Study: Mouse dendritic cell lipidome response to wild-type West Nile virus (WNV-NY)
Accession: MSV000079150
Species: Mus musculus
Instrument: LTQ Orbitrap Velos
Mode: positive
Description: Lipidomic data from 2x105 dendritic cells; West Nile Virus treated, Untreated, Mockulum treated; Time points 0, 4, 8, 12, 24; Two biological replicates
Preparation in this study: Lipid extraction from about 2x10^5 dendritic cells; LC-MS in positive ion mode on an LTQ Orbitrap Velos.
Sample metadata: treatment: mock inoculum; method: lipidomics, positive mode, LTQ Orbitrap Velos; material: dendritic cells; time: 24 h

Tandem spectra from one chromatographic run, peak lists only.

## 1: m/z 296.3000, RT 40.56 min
Mass,rel_int
128.088,46
149.122,41
184.163,48
198.251,69
212.156,68
226.196,44
240.219,81
243.185,165
247.270,59
261.215,562
278.179,86
279.230,999

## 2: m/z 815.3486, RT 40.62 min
Mass,rel_int
194.985,999
219.090,67
311.312,70
558.639,47
559.516,52
573.651,43
797.552,64

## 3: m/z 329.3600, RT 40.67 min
Mass,rel_int
98.985,999
116.969,75
174.994,153
176.991,64
184.207,45
185.211,45
195.038,406
268.267,189
268.954,61
329.364,453

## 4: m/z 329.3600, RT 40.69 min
Mass,rel_int
174.998,79
177.103,57
187.215,46
250.981,505
252.968,999
253.917,49
268.234,134
311.219,356
312.203,47
321.110,45
329.361,94

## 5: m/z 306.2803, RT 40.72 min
Mass,rel_int
84.077,215
124.158,658
137.094,430
147.148,180
151.003,162
156.201,215
175.200,186
191.126,387
195.153,186
205.160,180
208.149,139
210.075,191
223.134,135
225.212,295
235.183,358
243.170,314
250.171,348
259.322,283
260.232,328
264.130,150
287.345,412
289.202,999

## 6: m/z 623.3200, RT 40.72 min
Mass,rel_int
147.119,33
148.122,18
189.166,11
190.169,11
245.000,25
295.113,12
296.116,12
321.032,11
377.096,23
378.099,25
433.159,128
434.162,227
435.165,98
566.258,11
623.324,999

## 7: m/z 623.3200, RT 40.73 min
Mass,rel_int
271.206,58
272.206,89
280.120,61
320.983,58
335.233,63
336.205,96
337.159,71
352.180,69
361.083,88
377.070,111
378.086,102
417.163,536
433.153,622
434.158,891
435.127,230
454.189,75
509.197,60
510.204,268
511.201,330
566.342,442
567.282,844
623.328,999

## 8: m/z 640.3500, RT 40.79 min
Mass,rel_int
113.877,54
116.106,59
133.087,83
138.017,65
140.049,62
227.959,61
276.346,58
335.963,72
350.735,64
355.194,85
387.198,84
400.101,69
408.118,63
433.156,155
434.161,159
458.543,54
527.191,69
528.191,197
557.404,62
583.254,413
584.255,999

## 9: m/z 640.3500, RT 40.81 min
Mass,rel_int
257.263,76
387.238,48
433.221,109
434.249,76
577.652,54
581.881,49
583.219,346
584.286,998
585.353,56
622.420,316
623.471,999

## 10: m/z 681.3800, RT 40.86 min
Mass,rel_int
195.100,99
221.149,107
295.781,40
309.226,46
341.335,65
355.736,130
385.341,58
397.328,131
398.305,56
537.716,81
546.841,221
552.883,51
590.227,51
608.362,46
621.506,219
622.421,999
629.017,150
652.622,40
654.449,77
663.443,95
664.329,93
673.018,806

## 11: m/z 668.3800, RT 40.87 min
Mass,rel_int
280.121,41
336.184,47
510.195,163
511.197,248
567.261,139
622.321,113
623.325,999

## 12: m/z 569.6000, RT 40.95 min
Mass,rel_int
284.300,476
285.279,999
286.286,565
513.288,158
551.657,44
552.530,127

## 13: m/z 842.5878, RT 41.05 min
Mass,rel_int
399.347,288
523.548,949
551.458,404
559.395,739
571.568,620
573.615,444
585.609,754
586.667,396
587.469,255
599.530,778
600.550,258
641.628,297
724.257,373
728.433,397
729.925,300
753.515,870
757.188,265
779.793,272
782.666,278
823.718,249
824.556,999
825.818,439

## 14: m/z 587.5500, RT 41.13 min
Mass,rel_int
275.137,73
303.298,68
347.257,95
370.159,286
440.370,67
444.883,259
445.697,993
447.309,64
477.316,121
501.589,87
515.485,106
527.400,137
530.308,338
531.466,241
542.208,103
543.864,63
544.868,81
569.459,484
570.468,999
571.352,70
576.189,99
577.868,142

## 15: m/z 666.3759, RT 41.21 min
Mass,rel_int
271.208,70
279.117,82
335.181,101
433.159,53
453.128,64
509.190,379
565.254,167
621.317,999

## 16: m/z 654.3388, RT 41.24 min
Mass,rel_int
117.093,59
125.096,54
159.891,61
184.076,150
187.029,54
241.211,61
311.298,999
330.102,70
349.873,53
371.181,79
397.707,54
409.065,110
410.071,78
522.348,59
524.785,53
541.163,155
542.168,405
581.235,54
597.767,59
598.229,965
637.080,62
637.310,263

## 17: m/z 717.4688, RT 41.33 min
Mass,rel_int
191.089,73
410.163,56
532.278,68
588.292,56
644.318,317
699.692,141
700.484,999

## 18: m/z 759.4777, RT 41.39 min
Mass,rel_int
184.088,412
185.107,82
219.222,308
281.178,168
325.313,101
429.489,133
430.185,196
468.382,262
475.763,85
503.175,85
504.224,218
505.332,91
524.269,999
629.743,109
630.422,512
640.321,84
661.648,102
685.563,113
686.556,158
703.483,259
741.769,453
742.659,226

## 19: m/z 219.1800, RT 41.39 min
Mass,rel_int
95.050,22
105.046,23
141.002,168
203.145,26
219.177,999

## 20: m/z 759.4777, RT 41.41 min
Mass,rel_int
184.070,515
185.039,115
217.234,92
219.128,275
281.064,206
282.042,101
430.224,176
468.214,326
504.177,172
505.285,82
517.543,94
524.377,999
617.856,137
629.105,118
630.396,552
640.486,156
670.462,95
685.326,90
686.420,199
703.485,166
741.396,250
742.500,262

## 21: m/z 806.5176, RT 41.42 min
Mass,rel_int
152.008,50
184.075,126
219.177,45
241.159,37
370.178,200
535.477,33
588.347,149
806.516,999

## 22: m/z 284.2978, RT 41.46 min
Mass,rel_int
71.059,74
100.025,52
102.046,999
114.087,86
125.148,75
138.950,116
144.117,101
156.041,92
158.168,133
163.167,223
170.081,105
184.166,174
186.198,597
200.205,423
214.151,223
267.333,281

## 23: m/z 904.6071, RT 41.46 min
Mass,rel_int
311.787,109
558.442,65
604.744,135
605.693,88
621.343,999
639.534,46
825.702,158
887.758,98

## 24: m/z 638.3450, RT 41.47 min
Mass,rel_int
353.190,41
393.091,88
394.096,79
525.183,77
526.189,281
581.247,138
582.251,999

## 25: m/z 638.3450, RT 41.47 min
Mass,rel_int
581.366,279
582.309,999
621.344,272
629.393,46
638.354,42

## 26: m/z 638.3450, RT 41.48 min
Mass,rel_int
581.391,261
582.301,999
583.246,54
621.323,327
629.529,44

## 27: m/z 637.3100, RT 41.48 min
Mass,rel_int
393.091,59
525.185,189
581.249,999
637.310,796

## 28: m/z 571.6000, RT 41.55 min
Mass,rel_int
286.279,999
287.287,813
288.316,190
365.221,47
515.353,261
553.424,159
554.477,109
563.102,74

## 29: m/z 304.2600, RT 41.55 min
Mass,rel_int
303.272,426
303.325,6
303.773,239
304.028,33
304.180,14
304.205,7
304.264,999
304.303,29

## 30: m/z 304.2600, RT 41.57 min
Mass,rel_int
193.134,324
195.235,255
201.212,150
205.220,255
206.798,136
210.181,253
212.250,100
216.206,246
228.036,131
244.202,97
248.265,254
249.228,181
255.090,186
258.094,236
259.212,233
261.237,136
262.256,222
268.279,450
276.332,999
285.785,483
287.165,295
296.313,323

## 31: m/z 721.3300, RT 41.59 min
Mass,rel_int
369.054,136
515.140,328
609.228,188
633.240,60
665.249,999
689.464,49

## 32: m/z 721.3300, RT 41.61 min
Mass,rel_int
369.122,134
515.134,332
609.160,165
633.280,67
665.283,999
689.353,46

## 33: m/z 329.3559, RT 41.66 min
Mass,rel_int
98.985,999
131.927,47
153.998,48
174.993,142
176.991,56
195.038,167
268.266,237
308.092,46

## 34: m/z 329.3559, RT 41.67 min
Mass,rel_int
174.990,57
205.145,40
250.972,370
252.954,999
253.980,51
268.331,205
273.112,44
311.155,302

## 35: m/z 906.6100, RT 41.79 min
Mass,rel_int
507.531,47
606.175,103
607.538,68
621.645,52
622.705,69
623.559,999
771.836,55
779.273,44
862.761,49
887.264,54

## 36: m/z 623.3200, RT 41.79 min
Mass,rel_int
147.118,52
148.122,28
189.165,16
190.169,15
239.050,16
245.000,44
295.112,17
296.116,16
321.032,14
377.095,35
378.099,36
379.101,13
433.159,173
434.162,301
435.165,143
566.257,12
623.324,999

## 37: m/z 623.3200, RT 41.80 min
Mass,rel_int
272.190,62
279.092,45
295.217,56
321.005,71
336.187,72
337.248,50
351.182,49
352.170,56
377.117,97
378.097,88
417.188,183
433.171,628
434.197,956
435.221,239
453.178,48
454.148,66
509.220,70
510.220,248
511.238,245
566.289,365
567.292,631
623.323,999

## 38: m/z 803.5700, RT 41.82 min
Mass,rel_int
203.146,59
219.115,999
220.096,809
221.119,212
520.384,43
560.735,41
729.738,66
730.554,140
785.379,159
786.525,560

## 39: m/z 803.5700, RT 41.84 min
Mass,rel_int
203.127,49
219.108,999
220.114,938
221.159,186
729.500,47
730.516,120
784.829,49
785.670,237
786.594,440
787.662,47

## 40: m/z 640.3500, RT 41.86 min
Mass,rel_int
285.318,41
301.151,46
339.416,42
388.325,79
433.238,185
434.279,224
453.742,59
482.386,46
499.386,40
500.513,59
583.349,340
584.405,999
585.363,59
593.536,43
605.612,51
620.743,70
622.026,177
623.279,987
632.013,52

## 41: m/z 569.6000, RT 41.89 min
Mass,rel_int
284.256,564
285.249,999
286.255,588

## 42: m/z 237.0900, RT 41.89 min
Mass,rel_int
116.969,686
134.980,114
195.038,999

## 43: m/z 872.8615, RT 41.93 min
Mass,rel_int
311.249,67
339.376,98
548.900,60
549.573,66
561.310,66
573.577,242
574.701,74
575.538,999
577.793,62
587.627,79
589.534,496
599.557,399
601.513,503
730.199,47
772.539,45
787.552,51
829.025,56
837.785,125
841.755,52
854.683,113
855.827,990
856.564,54

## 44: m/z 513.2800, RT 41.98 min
Mass,rel_int
91.022,34
109.033,151
119.017,32
131.054,102
143.054,65
159.022,66
161.065,527
161.100,28
213.132,30
215.085,171
259.094,61
289.105,144
307.116,651
339.157,74
353.137,68
357.168,165
395.221,86
409.203,28
413.232,74
457.194,141
513.286,999

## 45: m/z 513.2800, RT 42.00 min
Mass,rel_int
142.968,83
215.068,53
259.048,78
277.189,44
289.075,280
307.072,999
357.200,87
395.213,60
413.255,89
457.143,234
495.524,90

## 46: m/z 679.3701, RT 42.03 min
Mass,rel_int
184.120,999
247.206,151
259.081,147
381.263,376
392.270,219
397.274,232
491.159,179
533.608,183
537.992,293
563.739,487
589.509,154
601.323,245
611.557,149
619.404,286
621.420,306
623.519,251
641.680,141
648.123,405
659.355,174
661.482,742
662.460,385
668.037,148

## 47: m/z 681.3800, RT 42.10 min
Mass,rel_int
255.148,189
311.322,999
312.383,172
355.777,159
371.302,345
397.296,800
398.309,676
425.364,628
443.316,140
539.524,227
621.602,423
622.521,990
623.962,119
625.466,147
635.634,135
636.521,174
637.896,126
639.401,178
646.147,241
649.364,329
663.443,643
673.351,153

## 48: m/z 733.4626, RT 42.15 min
Mass,rel_int
184.074,999
185.125,136
406.226,43
450.435,68
467.242,75
545.476,60
584.373,55
591.570,91
592.659,64
604.515,386
635.447,64
660.596,69
677.487,226
698.499,199
715.488,208
716.576,352

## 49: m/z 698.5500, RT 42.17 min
Mass,rel_int
311.266,486
508.287,55
642.395,162
681.488,999

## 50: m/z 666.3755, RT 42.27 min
Mass,rel_int
271.209,64
279.118,96
335.181,104
433.160,41
453.128,60
509.191,375
565.254,166
621.317,999

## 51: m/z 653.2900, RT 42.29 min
Mass,rel_int
99.027,70
329.101,199
353.005,55
409.068,254
485.101,53
541.164,604
597.227,999
653.290,368

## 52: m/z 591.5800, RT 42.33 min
Mass,rel_int
255.286,168
284.320,92
293.264,91
306.291,262
307.301,881
308.330,613
309.306,149
310.295,272
311.368,138
423.074,115
449.370,193
450.306,477
462.344,195
485.569,93
520.581,104
528.261,96
531.371,137
533.336,117
535.437,213
548.942,93
573.584,999
574.564,700

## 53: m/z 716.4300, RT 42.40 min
Mass,rel_int
179.030,47
189.101,50
191.176,83
207.163,506
285.022,163
410.162,999
433.162,40
443.318,48
452.238,65
508.337,107
515.916,94
546.639,48
548.022,325
575.603,124
604.281,284
658.553,63
659.422,84
660.438,552
698.532,112
699.676,100
708.112,70

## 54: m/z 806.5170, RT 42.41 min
Mass,rel_int
152.008,47
184.076,66
219.177,36
241.159,34
370.178,172
535.479,17
588.348,135
806.517,999

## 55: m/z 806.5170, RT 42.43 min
Mass,rel_int
241.117,96
370.176,527
371.200,50
509.576,45
521.434,66
535.526,343
547.650,45
549.560,109
588.398,999
589.382,223
806.509,517

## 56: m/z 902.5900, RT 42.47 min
Mass,rel_int
603.593,999
604.531,51
605.681,72
629.756,47
885.902,164

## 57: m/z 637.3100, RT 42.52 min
Mass,rel_int
393.091,60
525.186,189
581.250,999
637.312,409

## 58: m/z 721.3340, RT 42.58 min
Mass,rel_int
369.114,150
515.135,240
609.220,141
633.321,61
665.263,999
689.306,47

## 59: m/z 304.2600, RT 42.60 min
Mass,rel_int
96.986,123
105.025,92
107.109,179
131.160,156
150.112,103
173.073,202
176.087,136
183.168,163
195.217,124
203.141,116
217.170,117
220.268,100
223.119,198
225.008,179
225.753,387
230.188,131
233.109,133
257.925,93
260.261,163
263.171,323
286.194,999
287.221,625

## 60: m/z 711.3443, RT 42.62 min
Mass,rel_int
311.301,132
340.367,114
362.331,89
424.505,80
433.509,106
444.982,94
447.261,116
465.263,108
563.635,93
573.241,106
599.456,112
624.467,103
639.344,88
652.445,127
653.490,999
654.466,75
655.494,627
666.414,81
670.289,329
683.718,84
692.678,95
694.328,138

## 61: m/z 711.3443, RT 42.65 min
Mass,rel_int
311.351,174
341.411,328
394.346,182
413.273,168
518.478,139
530.140,173
546.923,185
591.499,167
599.402,152
606.448,197
622.277,188
651.706,176
653.422,859
655.436,960
666.551,298
667.440,352
670.462,999
676.419,178
679.302,180
693.316,969
694.485,313
702.713,247

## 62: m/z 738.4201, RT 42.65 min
Mass,rel_int
191.145,26
213.127,137
530.266,9
532.283,10
548.279,223
738.417,999

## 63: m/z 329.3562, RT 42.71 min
Mass,rel_int
98.985,559
99.027,999
174.994,54
175.017,130
195.038,125
268.266,107
273.036,76
